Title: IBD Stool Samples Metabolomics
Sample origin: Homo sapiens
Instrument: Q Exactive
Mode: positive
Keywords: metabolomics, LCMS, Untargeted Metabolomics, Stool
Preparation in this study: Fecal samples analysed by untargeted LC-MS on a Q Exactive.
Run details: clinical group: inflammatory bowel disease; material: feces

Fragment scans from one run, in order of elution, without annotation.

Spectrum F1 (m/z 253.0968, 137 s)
strong (>30%): 253.097
medium (5-30%): 87.044 90.977 107.086 177.091 91.889
weak (<5%): 81.070 208.247 96.094 232.978

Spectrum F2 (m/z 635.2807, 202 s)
strong (>30%): 387.130 343.140 224.066 388.134
medium (5-30%): 512.215 212.066 345.155 468.223 389.144 344.144

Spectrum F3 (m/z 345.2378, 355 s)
strong (>30%): 345.238
weak (<5%): 119.086 91.054 95.086

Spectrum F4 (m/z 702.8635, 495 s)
strong (>30%): 226.952 158.964 90.977
medium (5-30%): 362.927
weak (<5%): 227.956 294.939

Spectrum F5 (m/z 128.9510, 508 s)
strong (>30%): 87.004 113.964
medium (5-30%): 96.009 77.999 86.007
